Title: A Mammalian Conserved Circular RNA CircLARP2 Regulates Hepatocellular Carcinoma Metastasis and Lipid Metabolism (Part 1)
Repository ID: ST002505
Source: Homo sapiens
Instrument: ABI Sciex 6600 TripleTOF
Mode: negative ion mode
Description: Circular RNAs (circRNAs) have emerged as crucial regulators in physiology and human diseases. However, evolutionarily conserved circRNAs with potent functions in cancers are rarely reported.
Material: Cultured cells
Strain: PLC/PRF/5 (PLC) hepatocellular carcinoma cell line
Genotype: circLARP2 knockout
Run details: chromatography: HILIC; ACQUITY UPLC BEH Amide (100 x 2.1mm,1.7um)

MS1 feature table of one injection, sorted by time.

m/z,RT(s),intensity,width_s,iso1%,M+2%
197.093,192,3.9e3,6,-,-
332.077,192,3.0e3,7,-,-
498.259,192,1.3e3,4,43,-
538.258,192,1.2e3,11,-,-
334.073,192,1.2e3,4,-,-
438.942,192,9.4e2,5,-,-
160.842,192,2.4e3,32,-,-
630.391,192,2.1e3,5,-,-
476.277,192,1.4e3,11,41,-
907.533,194,5.4e3,4,53,-
334.078,194,1.0e3,4,-,-
318.091,195,5.8e3,3,23,-
943.502,195,4.6e3,3,57,52
897.555,195,3.5e3,4,52,-
367.131,195,3.0e3,4,-,-
941.496,195,2.3e3,5,65,-
895.535,195,2.1e3,3,-,-
806.495,195,1.6e3,11,-,-
383.326,195,1.3e3,6,30,-
510.238,195,1.3e3,4,-,-
989.523,195,1.3e3,3,77,-
946.516,195,1.2e3,6,68,-
882.771,195,1.0e3,4,-,-
197.808,195,1.0e3,33,-,-
899.562,195,4.5e3,4,72,-
450.262,195,4.1e3,5,30,-
333.116,195,4.1e3,5,-,-
901.577,195,3.5e3,3,-,-
330.093,195,2.5e3,9,21,-
731.484,195,1.5e3,4,-,-
188.090,195,1.2e3,3,-,-
284.100,195,1.1e3,4,-,-
381.311,195,9.6e2,4,-,-
596.403,196,3.4e3,3,-,-
591.349,196,1.8e3,5,-,-
810.531,196,1.4e3,9,40,-
297.104,196,1.1e3,4,-,-
855.500,197,5.3e3,5,46,-
875.567,197,5.0e3,5,45,-
856.515,197,2.6e3,5,-,-
152.033,197,9.2e2,6,-,-
831.503,197,2.5e3,4,79,-
845.521,197,2.5e3,4,60,-
758.502,197,2.3e3,7,-,-
374.177,197,1.8e3,8,31,-
713.474,197,1.2e3,6,49,44
784.521,197,1.1e3,8,-,-
847.538,198,6.4e3,4,54,28
787.533,198,2.3e3,11,-,-
372.195,198,1.8e3,3,21,-
267.091,198,1.4e3,8,-,-
388.205,198,1.0e3,4,-,-
277.157,198,9.6e2,3,-,-
190.039,199,2.3e3,4,-,-
154.063,199,2.2e3,21,-,-
312.090,199,1.3e3,6,-,-
229.029,199,1.2e3,4,-,-
784.511,199,1.0e3,11,63,-
901.551,199,1.0e3,5,-,-
732.486,199,3.7e3,9,43,12
758.495,199,2.6e3,11,46,-
761.512,199,2.5e3,4,34,-
158.119,199,1.7e3,4,-,-
164.070,199,1.6e3,5,-,-
821.519,199,1.5e3,4,52,25
228.104,199,1.2e3,5,-,-
339.094,199,1.2e3,6,-,-
301.158,199,1.1e3,4,-,-
130.086,199,1.0e3,4,-,-
807.501,200,7.8e3,4,51,14
760.515,200,7.1e3,13,41,12
786.529,200,4.8e3,12,-,-
732.479,200,4.0e3,8,40,-
298.069,200,3.6e3,7,17,37
805.486,200,2.3e3,4,-,-
183.023,200,2.0e3,5,-,-
788.542,200,1.3e3,14,-,-
126.001,201,1.0e3,4,-,-
186.113,202,1.5e3,5,-,-
188.093,202,9.5e2,9,-,-
350.117,203,4.5e3,4,-,-
146.866,203,4.2e3,22,-,-
272.140,203,2.7e3,3,-,-
148.864,203,1.8e3,20,-,-
144.869,204,4.6e3,22,-,-
231.079,204,2.9e3,7,-,-
298.067,205,3.4e3,6,-,-
192.066,206,5.2e3,4,11,-
358.179,206,2.9e3,5,20,-
74.025,206,1.3e3,4,-,-
371.047,207,4.3e3,4,-,-
293.071,207,3.9e3,3,-,-
183.041,207,2.1e3,4,-,-
201.103,207,1.8e3,4,-,-
139.053,207,1.8e3,4,-,-
268.801,207,1.2e3,14,-,-
195.042,207,1.1e3,4,-,-
375.128,208,7.2e3,6,23,-
360.158,208,3.2e3,3,-,-
295.076,208,2.0e3,5,-,-
